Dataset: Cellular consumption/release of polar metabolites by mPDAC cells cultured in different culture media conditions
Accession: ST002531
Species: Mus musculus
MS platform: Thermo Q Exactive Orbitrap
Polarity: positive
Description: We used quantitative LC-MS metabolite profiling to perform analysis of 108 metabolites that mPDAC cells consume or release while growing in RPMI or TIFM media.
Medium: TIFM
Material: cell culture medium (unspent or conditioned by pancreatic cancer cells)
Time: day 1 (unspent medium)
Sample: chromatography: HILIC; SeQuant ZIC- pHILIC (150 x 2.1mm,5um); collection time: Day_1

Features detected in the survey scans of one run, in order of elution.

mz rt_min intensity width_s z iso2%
153.041 7.76 1.3e5 10 - -
216.050 7.76 1.1e5 12 - -
292.118 7.76 9.7e4 7 - -
300.202 7.76 5.9e4 11 - -
202.108 7.76 5.5e4 13 - -
189.149 7.76 5.4e4 5 - -
265.152 7.76 5.2e4 6 - -
600.850 7.78 5.0e4 11 - -
152.102 7.80 3.3e5 13 - -
103.087 7.80 8.3e4 47 - -
190.050 7.80 6.9e4 6 - -
104.075 7.82 1.1e5 10 - -
109.124 7.82 4.3e4 10 - -
132.068 7.84 2.6e5 11 - -
197.005 7.84 1.1e5 10 - -
175.072 7.84 9.8e4 10 - -
259.191 7.84 8.9e4 26 - -
399.892 7.84 5.6e4 10 - -
257.125 7.86 2.2e5 25 - -
134.091 7.86 9.6e4 6 - -
115.123 7.86 8.5e4 22 - -
188.129 7.86 6.3e4 16 - -
174.149 7.86 6.1e4 7 - -
197.054 7.86 5.3e4 5 - -
172.117 7.88 6.4e5 118 - -
284.100 7.88 4.6e5 18 - -
128.954 7.88 3.5e5 67 - -
185.093 7.88 3.2e5 63 - -
419.285 7.88 1.7e5 12 - -
267.159 7.88 1.6e5 11 - -
322.911 7.88 1.3e5 18 - -
170.129 7.88 7.8e4 23 - -
117.068 7.90 9.6e5 5 - -
152.057 7.90 3.0e5 17 - -
226.149 7.90 2.7e5 17 - -
400.888 7.90 2.5e5 38 - -
152.048 7.92 4.8e5 86 - -
283.123 7.92 3.1e5 87 - -
400.245 7.92 2.4e5 47 - -
306.082 7.92 2.1e5 12 - -
194.103 7.92 2.1e5 5 - -
146.082 7.92 1.6e5 6 - -
220.134 7.92 9.7e4 43 - -
432.239 7.94 4.7e5 138 - -
116.103 7.94 3.7e5 12 - -
638.080 7.94 1.9e5 7 - -
134.082 7.94 1.7e5 58 - -
310.238 7.94 1.0e5 8 - -
121.082 7.96 8.4e5 14 - -
182.112 7.96 5.4e5 12 - -
121.074 7.96 4.9e5 14 - -
165.105 7.96 2.9e5 12 - -
158.101 7.96 2.8e5 18 - -
359.220 7.96 2.8e5 14 - -
142.134 7.96 2.8e5 67 - -
453.406 7.96 2.0e5 14 - -
416.216 7.96 1.7e5 6 - -
865.334 7.96 1.6e5 8 - -
341.050 7.96 1.6e5 5 - -
74.219 7.96 1.2e5 6 - -
116.058 7.98 1.0e6 7 - -
121.098 7.98 5.2e5 12 - -
136.106 7.98 2.7e5 13 - -
160.035 7.98 2.5e5 8 - -
194.049 7.98 2.5e5 15 - -
111.360 7.98 2.2e5 7 - -
753.784 7.98 2.2e5 17 - -
188.450 7.98 1.8e5 6 - -
129.103 7.98 1.8e5 11 - -
340.812 7.98 1.7e5 7 - -
464.236 7.98 1.5e5 9 - -
411.562 7.98 1.4e5 13 - -
88.810 7.98 1.3e5 12 - -
98.819 7.98 1.2e5 11 - -
85.261 7.98 1.0e5 11 - -
122.085 8.00 8.3e5 9 - -
424.008 8.00 5.6e5 8 - -
212.140 8.00 4.8e5 135 - -
169.134 8.00 2.6e5 75 - -
335.026 8.00 2.6e5 8 - -
662.510 8.00 2.5e5 20 - -
464.208 8.00 2.0e5 13 - -
256.782 8.00 2.0e5 13 - -
224.271 8.00 1.7e5 8 - -
340.987 8.00 1.6e5 11 - -
433.243 8.00 1.6e5 14 - -
463.916 8.00 1.6e5 17 - -
98.002 8.00 1.5e5 8 - -
168.776 8.00 1.4e5 14 - -
306.182 8.00 1.4e5 28 - -
360.172 8.00 1.4e5 8 - -
90.458 8.00 1.3e5 9 - -
72.399 8.00 9.6e4 8 - -
241.168 8.02 9.9e5 9 - -
354.203 8.02 3.6e5 14 - -
188.446 8.02 2.5e5 6 - -
753.798 8.02 2.4e5 6 - -
250.888 8.02 1.9e5 15 - -
541.365 8.02 1.9e5 15 - -
294.449 8.02 1.8e5 18 - -
